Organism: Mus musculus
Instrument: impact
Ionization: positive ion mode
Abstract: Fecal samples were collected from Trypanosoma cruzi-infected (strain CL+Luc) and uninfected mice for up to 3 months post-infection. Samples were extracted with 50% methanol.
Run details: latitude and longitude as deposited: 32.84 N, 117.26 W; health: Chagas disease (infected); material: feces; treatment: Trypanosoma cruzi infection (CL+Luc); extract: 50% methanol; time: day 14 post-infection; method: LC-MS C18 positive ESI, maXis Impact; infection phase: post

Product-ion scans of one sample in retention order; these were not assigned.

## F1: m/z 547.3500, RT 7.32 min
<masses>103.0437 103.0799 117.0963 131.0734 132.0782 175.1350 313.2015 317.1603 375.2013 433.2420 487.2852 491.2840 505.3178 511.3369 511.8378 512.3435 518.3446 518.8482 519.3512 523.3326 545.3348 547.3482</masses>
<heights>1.1 0.8 1.5 1.6 0.5 0.8 0.7 0.8 1.4 1.1 1.5 0.8 0.6 4.1 2.7 1.0 1.7 1.2 0.7 0.6 0.7 100.0</heights>

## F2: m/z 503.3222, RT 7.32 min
<masses>81.0360 117.0965 131.0742 135.0847 230.1201 249.1074 259.1439 313.2141 415.2600 438.2904 438.8011 448.2957 451.2736 467.3117 467.8129 468.3133 468.8080 500.3774 501.3524 503.3209</masses>
<heights>1.3 1.2 6.3 1.1 1.4 1.0 1.2 1.1 1.4 1.1 1.1 1.2 2.2 43.6 25.5 8.9 1.5 1.4 2.7 100.0</heights>

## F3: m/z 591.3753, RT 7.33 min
<masses>59.0558 99.0863 103.0411 103.0800 117.0938 118.0991 131.0745 151.0806 157.1025 175.1354 191.1094 230.1184 255.1611 313.1999 347.1699 405.2119 447.3047 463.2424 464.2544 521.2921 555.3622 555.8630 556.3689 562.3685 562.8738 579.3367 588.3847 589.3394 589.3986 591.3745</masses>
<heights>0.7 0.7 0.9 0.9 3.4 0.7 1.0 2.6 0.9 1.4 0.6 0.6 0.8 1.0 0.9 1.2 0.7 0.9 0.6 0.9 4.0 2.6 1.2 1.6 1.5 1.1 0.7 0.8 1.6 100.0</heights>

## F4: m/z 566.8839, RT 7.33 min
<masses>103.0417 115.0787 117.0945 131.0748 142.9439 157.1291 165.0936 175.1365 205.1116 233.1806 242.2869 313.2021 361.1843 362.1830 389.2475 390.2592 419.2245 477.2678 533.3557 533.8569 534.3442 535.3112 540.3611 540.8608 541.3787 563.3676 564.3667 565.3345 565.3821</masses>
<heights>23.1 14.7 100.0 34.9 16.2 27.4 24.6 40.6 23.9 20.3 20.2 28.3 44.8 14.9 15.6 15.9 22.8 34.3 78.7 39.0 13.3 29.3 75.0 49.5 14.1 20.6 19.6 24.0 13.3</heights>

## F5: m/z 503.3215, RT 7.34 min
<masses>95.0902 119.0892 122.0311 131.0746 143.0888 157.1063 174.0984 194.1104 197.1350 201.0999 203.0968 230.1190 288.1620 313.1987 327.1752 331.2137 371.2408 403.2334 433.2688 459.3192 461.2717 467.3109 467.7543 467.8116 468.3128 468.8192 487.3335 501.3140 501.3572 503.3217</masses>
<heights>2.3 1.3 3.0 7.1 2.3 1.1 1.6 1.5 1.4 1.7 1.6 1.1 2.1 1.7 1.5 1.5 1.4 2.3 1.3 1.4 1.2 50.0 1.2 22.2 7.7 3.8 1.2 1.7 3.1 100.0</heights>

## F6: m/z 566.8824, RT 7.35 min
<masses>59.0560 99.0835 103.0420 115.0783 117.0974 131.0739 142.9411 157.1266 163.1099 165.0960 175.1348 233.1834 255.1551 303.1470 313.1978 361.1808 389.2607 419.2289 477.2678 505.3384 533.3514 533.8349 534.3634 535.3088 540.3536 540.8589 541.3511 564.3862 565.3391</masses>
<heights>15.1 16.2 31.0 22.1 94.7 16.5 14.6 24.0 14.5 15.0 25.5 15.6 20.2 31.6 14.5 25.3 13.6 51.4 20.4 16.2 100.0 13.8 17.0 27.5 77.9 47.6 15.0 19.2 13.1</heights>

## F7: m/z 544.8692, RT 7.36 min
<masses>99.0838 103.0419 104.1105 115.0810 117.0939 131.0747 161.0858 175.1351 197.1237 216.1042 219.1266 255.1598 313.2014 317.1577 371.2459 375.2010 389.2483 395.4825 429.2886 433.2491 487.2791 491.2889 505.3248 511.2910 511.3370 511.8399 518.3415 518.8489 523.3392 543.3345</masses>
<heights>30.2 27.9 25.6 24.0 55.6 30.8 16.9 79.0 20.4 39.8 18.8 31.0 27.3 55.8 16.5 45.2 40.6 22.5 26.5 47.5 44.2 33.7 24.8 21.9 100.0 62.1 82.1 57.3 40.2 25.8</heights>

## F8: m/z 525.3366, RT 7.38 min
<masses>86.1004 99.0838 104.1106 117.0925 125.0030 131.0731 132.0772 142.9423 175.1373 184.0774 185.0791 258.1150 331.1763 341.3094 371.2437 383.1862 389.2323 447.2603 489.3253 489.8297 496.3359 496.8438 497.3353 525.3354</masses>
<heights>1.9 0.9 4.1 0.9 2.0 1.0 0.9 0.9 1.8 19.4 1.1 0.9 0.9 2.1 1.4 0.9 1.0 1.3 4.4 1.7 3.8 1.5 1.2 100.0</heights>

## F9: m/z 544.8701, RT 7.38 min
<masses>103.0422 104.1123 117.0956 131.0740 161.0869 175.1354 255.1626 313.1996 317.1647 375.2020 389.2558 433.2447 487.2787 491.2859 505.3206 511.3336 511.8438 518.3462 518.8530 519.3448 523.3268 541.3418</masses>
<heights>59.7 31.0 48.6 45.2 27.9 37.9 27.2 40.0 57.2 96.2 30.0 66.6 100.0 68.6 54.8 90.0 59.0 69.7 30.0 37.9 36.2 34.1</heights>

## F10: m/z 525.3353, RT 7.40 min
<masses>104.1121 115.0769 117.0936 142.9438 184.0771 185.0825 233.1788 258.1121 341.3053 371.2412 389.2201 429.2886 447.2845 489.3221 489.8277 496.3333 496.8333 497.3276 505.2998 506.3650 523.3409 525.3344</masses>
<heights>4.4 0.8 1.6 1.0 18.5 1.4 1.1 1.1 1.6 0.8 1.7 0.8 1.8 1.4 1.2 5.5 2.9 0.8 1.4 1.3 1.3 100.0</heights>

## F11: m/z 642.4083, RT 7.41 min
<masses>81.0373 103.0782 117.0975 131.0746 132.0755 133.0879 165.0951 175.1371 189.1155 230.1194 327.1822 339.2232 346.2758 349.2792 469.3673 470.3706 493.3062 557.2866 606.3993 606.8999 607.4019 607.9006 639.3831 642.4075</masses>
<heights>1.1 2.4 1.8 16.9 2.1 1.2 7.8 1.8 1.5 1.3 1.3 1.0 1.8 1.0 8.7 2.3 0.9 1.2 18.7 14.1 7.9 2.4 1.7 100.0</heights>

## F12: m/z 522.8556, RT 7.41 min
<masses>86.1011 104.1099 115.0793 117.0966 125.0038 131.0760 135.1209 175.1385 184.0775 185.0766 313.2055 331.1775 331.2039 341.3051 371.2344 389.2198 447.2605 455.3314 487.3264 489.3242 489.8349 496.3354 496.8285 497.3411 505.2863 506.3135 521.3455</masses>
<heights>6.2 20.2 5.3 10.9 7.0 8.0 6.0 5.9 100.0 10.6 6.0 13.3 10.0 5.1 5.0 12.3 10.7 5.0 5.2 10.0 5.5 33.3 22.8 4.9 7.2 5.0 5.4</heights>
